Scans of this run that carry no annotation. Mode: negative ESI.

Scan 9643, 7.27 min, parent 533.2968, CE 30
mz = 59.014 | ab = 100.0 / mz = 67.136 | ab = 76.6 / mz = 71.716 | ab = 67.7 / mz = 161.333 | ab = 60.6

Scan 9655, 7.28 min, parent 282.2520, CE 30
mz = 54.782 | ab = 6.5 / mz = 60.457 | ab = 6.0 / mz = 83.050 | ab = 9.8 / mz = 282.252 | ab = 100.0

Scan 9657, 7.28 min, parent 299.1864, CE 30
mz = 59.014 | ab = 69.3 / mz = 87.009 | ab = 49.2 / mz = 114.084 | ab = 24.8 / mz = 224.902 | ab = 24.1 / mz = 285.292 | ab = 29.5 / mz = 299.189 | ab = 100.0

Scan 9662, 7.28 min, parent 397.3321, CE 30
mz = 59.014 | ab = 43.8 / mz = 83.050 | ab = 100.0 / mz = 113.026 | ab = 27.1 / mz = 285.242 | ab = 30.6 / mz = 371.057 | ab = 25.8 / mz = 397.335 | ab = 59.8

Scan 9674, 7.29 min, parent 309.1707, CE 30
mz = 264.211 | ab = 100.0 / mz = 270.608 | ab = 88.1

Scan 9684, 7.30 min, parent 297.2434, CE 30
mz = 68.057 | ab = 3.8 / mz = 297.244 | ab = 100.0

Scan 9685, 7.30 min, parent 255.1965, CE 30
mz = 87.008 | ab = 5.8 / mz = 255.197 | ab = 100.0

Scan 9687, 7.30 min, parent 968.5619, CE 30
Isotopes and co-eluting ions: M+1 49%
mz = 138.067 | ab = 3.3 / mz = 140.020 | ab = 3.1 / mz = 141.017 | ab = 100.0 / mz = 682.733 | ab = 3.8

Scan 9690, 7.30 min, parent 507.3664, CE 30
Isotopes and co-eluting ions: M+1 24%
mz = 59.014 | ab = 100.0 / mz = 149.837 | ab = 41.1 / mz = 160.054 | ab = 39.6 / mz = 383.349 | ab = 53.5 / mz = 425.365 | ab = 69.3

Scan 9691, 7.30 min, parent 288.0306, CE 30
mz = 59.014 | ab = 100.0 / mz = 162.919 | ab = 2.6 / mz = 185.962 | ab = 4.8 / mz = 203.972 | ab = 13.7 / mz = 227.974 | ab = 14.0 / mz = 228.981 | ab = 5.9

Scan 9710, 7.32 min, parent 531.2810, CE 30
mz = 97.066 | ab = 89.4 / mz = 130.087 | ab = 85.5 / mz = 133.977 | ab = 100.0 / mz = 204.001 | ab = 89.6 / mz = 296.698 | ab = 89.6

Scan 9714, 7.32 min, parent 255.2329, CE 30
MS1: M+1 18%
mz = 87.009 | ab = 0.7 / mz = 255.233 | ab = 100.0

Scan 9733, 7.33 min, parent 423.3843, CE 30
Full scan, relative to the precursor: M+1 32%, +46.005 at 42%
mz = 70.037 | ab = 16.0 / mz = 151.847 | ab = 15.6 / mz = 153.086 | ab = 16.3 / mz = 423.383 | ab = 100.0

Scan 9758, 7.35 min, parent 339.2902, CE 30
mz = 88.370 | ab = 7.8 / mz = 108.253 | ab = 8.5 / mz = 129.675 | ab = 7.7 / mz = 133.626 | ab = 8.0 / mz = 149.602 | ab = 7.5 / mz = 154.445 | ab = 8.7
mz = 215.904 | ab = 7.9 / mz = 339.288 | ab = 100.0

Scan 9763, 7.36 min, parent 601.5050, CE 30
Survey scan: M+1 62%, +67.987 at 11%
mz = 65.175 | ab = 88.7 / mz = 66.776 | ab = 79.9 / mz = 111.572 | ab = 96.7 / mz = 238.734 | ab = 100.0 / mz = 578.952 | ab = 91.7

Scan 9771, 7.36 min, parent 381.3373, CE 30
mz = 102.544 | ab = 12.3 / mz = 160.143 | ab = 11.1 / mz = 175.418 | ab = 10.4 / mz = 206.763 | ab = 12.6 / mz = 381.340 | ab = 100.0

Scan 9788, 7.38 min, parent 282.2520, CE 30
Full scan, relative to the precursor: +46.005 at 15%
mz = 57.893 | ab = 5.9 / mz = 119.877 | ab = 6.6 / mz = 127.041 | ab = 7.6 / mz = 183.813 | ab = 6.8 / mz = 194.137 | ab = 7.4 / mz = 282.252 | ab = 100.0

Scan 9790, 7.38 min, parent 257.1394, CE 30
mz = 57.035 | ab = 56.3 / mz = 59.014 | ab = 45.9 / mz = 73.974 | ab = 22.0 / mz = 87.009 | ab = 55.1 / mz = 153.093 | ab = 47.7 / mz = 195.175 | ab = 24.9
mz = 213.114 | ab = 39.5 / mz = 239.133 | ab = 26.0 / mz = 247.249 | ab = 22.7 / mz = 257.141 | ab = 100.0

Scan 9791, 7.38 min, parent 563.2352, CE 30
mz = 90.954 | ab = 46.0 / mz = 146.031 | ab = 37.9 / mz = 211.892 | ab = 48.6 / mz = 503.215 | ab = 100.0

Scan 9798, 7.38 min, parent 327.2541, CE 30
mz = 59.014 | ab = 46.4 / mz = 108.847 | ab = 25.0 / mz = 113.061 | ab = 28.6 / mz = 158.928 | ab = 28.1 / mz = 212.091 | ab = 24.5 / mz = 311.062 | ab = 27.4
mz = 327.256 | ab = 100.0

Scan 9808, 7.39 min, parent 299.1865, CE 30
mz = 55.014 | ab = 48.7 / mz = 59.014 | ab = 88.9 / mz = 87.009 | ab = 95.5 / mz = 97.889 | ab = 42.8 / mz = 299.189 | ab = 100.0

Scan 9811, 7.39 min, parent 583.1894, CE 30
mz = 225.008 | ab = 28.1 / mz = 250.045 | ab = 12.3 / mz = 293.070 | ab = 100.0 / mz = 518.498 | ab = 13.2 / mz = 541.447 | ab = 27.6

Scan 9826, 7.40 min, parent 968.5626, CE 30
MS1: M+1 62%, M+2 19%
mz = 141.017 | ab = 100.0 / mz = 173.052 | ab = 5.4 / mz = 217.003 | ab = 8.8 / mz = 262.220 | ab = 4.8 / mz = 483.959 | ab = 5.1 / mz = 498.207 | ab = 5.0
mz = 543.648 | ab = 5.1

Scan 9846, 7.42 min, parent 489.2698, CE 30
mz = 59.014 | ab = 100.0 / mz = 97.067 | ab = 56.0 / mz = 123.002 | ab = 42.8 / mz = 489.277 | ab = 54.9

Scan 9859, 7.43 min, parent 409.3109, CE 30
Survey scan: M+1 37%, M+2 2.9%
mz = 144.937 | ab = 0.7 / mz = 190.829 | ab = 0.7 / mz = 409.311 | ab = 100.0

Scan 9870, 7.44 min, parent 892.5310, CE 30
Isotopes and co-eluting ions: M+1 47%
mz = 141.017 | ab = 100.0 / mz = 141.939 | ab = 4.0 / mz = 146.987 | ab = 3.8 / mz = 328.318 | ab = 5.0 / mz = 415.676 | ab = 4.5

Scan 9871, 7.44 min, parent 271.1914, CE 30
mz = 59.014 | ab = 62.7 / mz = 271.192 | ab = 100.0

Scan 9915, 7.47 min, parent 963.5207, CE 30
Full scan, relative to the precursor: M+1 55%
mz = 241.011 | ab = 20.2 / mz = 249.168 | ab = 14.5 / mz = 281.250 | ab = 17.1 / mz = 301.218 | ab = 17.0 / mz = 881.513 | ab = 100.0 / mz = 882.532 | ab = 24.7

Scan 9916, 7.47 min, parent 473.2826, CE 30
mz = 59.014 | ab = 34.1 / mz = 60.935 | ab = 5.9 / mz = 87.008 | ab = 8.6 / mz = 192.988 | ab = 7.4 / mz = 473.282 | ab = 100.0

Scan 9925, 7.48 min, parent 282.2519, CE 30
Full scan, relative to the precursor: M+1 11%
mz = 54.285 | ab = 6.7 / mz = 57.569 | ab = 8.1 / mz = 62.384 | ab = 6.6 / mz = 63.768 | ab = 6.8 / mz = 134.152 | ab = 7.6 / mz = 271.293 | ab = 6.7
mz = 282.252 | ab = 100.0

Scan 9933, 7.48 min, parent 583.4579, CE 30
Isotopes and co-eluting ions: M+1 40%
mz = 198.046 | ab = 22.2 / mz = 225.009 | ab = 44.7 / mz = 293.070 | ab = 100.0 / mz = 361.131 | ab = 21.3 / mz = 523.446 | ab = 26.2 / mz = 541.444 | ab = 56.8
mz = 583.459 | ab = 78.2

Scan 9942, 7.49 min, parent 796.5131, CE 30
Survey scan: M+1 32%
mz = 139.419 | ab = 28.0 / mz = 227.201 | ab = 44.0 / mz = 301.216 | ab = 100.0

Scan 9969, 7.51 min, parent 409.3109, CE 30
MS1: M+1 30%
mz = 115.030 | ab = 84.4 / mz = 157.008 | ab = 100.0 / mz = 219.749 | ab = 92.5 / mz = 372.024 | ab = 91.8

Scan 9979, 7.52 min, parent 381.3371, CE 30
mz = 56.895 | ab = 12.0 / mz = 59.387 | ab = 11.0 / mz = 87.585 | ab = 11.8 / mz = 115.711 | ab = 13.4 / mz = 381.341 | ab = 100.0

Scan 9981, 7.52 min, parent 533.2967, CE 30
mz = 59.014 | ab = 100.0 / mz = 59.308 | ab = 50.9 / mz = 59.553 | ab = 45.0 / mz = 62.623 | ab = 45.4 / mz = 88.140 | ab = 46.7 / mz = 97.066 | ab = 83.0
mz = 99.046 | ab = 58.0

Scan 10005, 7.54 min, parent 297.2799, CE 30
mz = 112.045 | ab = 11.6 / mz = 297.281 | ab = 100.0

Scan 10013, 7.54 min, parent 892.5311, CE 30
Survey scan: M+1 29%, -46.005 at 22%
mz = 141.017 | ab = 100.0 / mz = 315.302 | ab = 43.1 / mz = 324.348 | ab = 42.9 / mz = 358.272 | ab = 41.7

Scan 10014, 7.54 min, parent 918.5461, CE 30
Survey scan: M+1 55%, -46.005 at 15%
mz = 141.017 | ab = 100.0 / mz = 282.930 | ab = 5.8 / mz = 286.002 | ab = 6.2 / mz = 409.764 | ab = 6.2

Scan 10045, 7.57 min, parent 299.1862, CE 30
mz = 59.014 | ab = 52.9 / mz = 97.065 | ab = 27.5 / mz = 113.061 | ab = 37.9 / mz = 299.188 | ab = 100.0

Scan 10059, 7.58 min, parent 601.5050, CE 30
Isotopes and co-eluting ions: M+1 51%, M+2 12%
mz = 370.083 | ab = 72.7 / mz = 377.305 | ab = 68.9 / mz = 469.363 | ab = 100.0

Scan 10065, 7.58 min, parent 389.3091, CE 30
mz = 59.014 | ab = 100.0 / mz = 87.009 | ab = 6.8 / mz = 100.649 | ab = 5.8

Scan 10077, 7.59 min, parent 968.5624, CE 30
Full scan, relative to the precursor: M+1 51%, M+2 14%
mz = 124.174 | ab = 4.4 / mz = 127.182 | ab = 3.8 / mz = 141.017 | ab = 100.0 / mz = 150.508 | ab = 4.1 / mz = 512.251 | ab = 4.1 / mz = 755.490 | ab = 3.7

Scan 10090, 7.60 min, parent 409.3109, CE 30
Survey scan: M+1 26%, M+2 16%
mz = 51.479 | ab = 4.6 / mz = 69.630 | ab = 3.9 / mz = 115.486 | ab = 5.3 / mz = 125.498 | ab = 4.3 / mz = 156.057 | ab = 4.6 / mz = 182.563 | ab = 4.4
mz = 212.977 | ab = 4.3 / mz = 409.311 | ab = 100.0

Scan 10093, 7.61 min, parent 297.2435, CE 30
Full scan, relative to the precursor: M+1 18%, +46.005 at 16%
mz = 121.029 | ab = 3.9 / mz = 297.244 | ab = 100.0

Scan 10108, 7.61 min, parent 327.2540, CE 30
mz = 57.034 | ab = 20.5 / mz = 59.014 | ab = 33.4 / mz = 327.257 | ab = 100.0

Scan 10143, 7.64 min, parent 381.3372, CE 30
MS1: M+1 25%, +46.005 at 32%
mz = 57.990 | ab = 10.8 / mz = 79.020 | ab = 8.7 / mz = 177.923 | ab = 10.3 / mz = 381.340 | ab = 100.0

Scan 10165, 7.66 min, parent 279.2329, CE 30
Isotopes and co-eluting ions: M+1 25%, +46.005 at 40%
mz = 151.905 | ab = 7.2 / mz = 165.673 | ab = 7.6 / mz = 236.947 | ab = 7.0 / mz = 279.233 | ab = 100.0

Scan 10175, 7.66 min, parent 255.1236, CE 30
mz = 87.009 | ab = 56.9 / mz = 255.125 | ab = 100.0

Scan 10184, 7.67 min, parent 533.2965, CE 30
mz = 59.014 | ab = 100.0 / mz = 99.045 | ab = 58.7 / mz = 108.846 | ab = 62.5 / mz = 111.046 | ab = 58.9 / mz = 161.937 | ab = 53.3 / mz = 191.915 | ab = 57.8

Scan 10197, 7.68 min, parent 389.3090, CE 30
mz = 59.014 | ab = 100.0 / mz = 99.902 | ab = 6.8 / mz = 190.927 | ab = 6.3

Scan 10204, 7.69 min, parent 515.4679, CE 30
mz = 57.317 | ab = 12.0 / mz = 57.490 | ab = 12.8 / mz = 58.180 | ab = 14.6 / mz = 59.014 | ab = 100.0 / mz = 82.070 | ab = 12.5 / mz = 144.720 | ab = 11.4
mz = 194.033 | ab = 13.1 / mz = 241.439 | ab = 12.3

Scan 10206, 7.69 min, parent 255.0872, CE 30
mz = 229.116 | ab = 100.0

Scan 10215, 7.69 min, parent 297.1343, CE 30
mz = 50.070 | ab = 100.0

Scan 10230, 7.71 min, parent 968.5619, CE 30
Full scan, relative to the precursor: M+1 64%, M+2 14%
mz = 134.178 | ab = 3.7 / mz = 141.017 | ab = 100.0 / mz = 152.819 | ab = 3.4 / mz = 167.120 | ab = 3.0 / mz = 272.927 | ab = 3.3

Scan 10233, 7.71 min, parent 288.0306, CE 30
mz = 59.014 | ab = 100.0 / mz = 135.060 | ab = 2.1 / mz = 185.963 | ab = 3.9 / mz = 203.973 | ab = 12.4 / mz = 227.973 | ab = 14.6 / mz = 228.980 | ab = 3.0

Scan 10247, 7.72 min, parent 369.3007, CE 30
mz = 59.014 | ab = 42.7 / mz = 196.093 | ab = 18.2 / mz = 216.930 | ab = 17.4 / mz = 369.304 | ab = 100.0

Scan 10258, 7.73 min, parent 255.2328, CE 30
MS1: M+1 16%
mz = 87.009 | ab = 0.7 / mz = 255.233 | ab = 100.0

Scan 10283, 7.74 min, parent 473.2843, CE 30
mz = 59.014 | ab = 33.5 / mz = 65.952 | ab = 6.4 / mz = 143.072 | ab = 7.6 / mz = 225.985 | ab = 6.0 / mz = 394.134 | ab = 7.6 / mz = 473.283 | ab = 100.0

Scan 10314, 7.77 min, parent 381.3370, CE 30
mz = 55.203 | ab = 11.8 / mz = 70.128 | ab = 11.9 / mz = 90.562 | ab = 10.6 / mz = 92.558 | ab = 11.1 / mz = 225.460 | ab = 11.6 / mz = 283.423 | ab = 13.1
mz = 381.342 | ab = 100.0

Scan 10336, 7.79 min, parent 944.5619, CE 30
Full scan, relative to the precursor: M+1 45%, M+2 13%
mz = 141.017 | ab = 100.0 / mz = 149.187 | ab = 4.3 / mz = 202.153 | ab = 3.8 / mz = 303.234 | ab = 4.4 / mz = 643.234 | ab = 4.2 / mz = 851.747 | ab = 4.2
mz = 924.232 | ab = 4.1

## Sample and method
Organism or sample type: Caenorhabditis elegans
Acquired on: Thermo Orbitrap ID-X Tribrid
Method: negative mode lipidomics, C18
Material: whole worms (day 1 adults)
Medium: NGM plates with OP50, 51 mM NaCl
Genotype: wild type
Time: day 1 adult
Run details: sample source: C.Elegans tissue
Project: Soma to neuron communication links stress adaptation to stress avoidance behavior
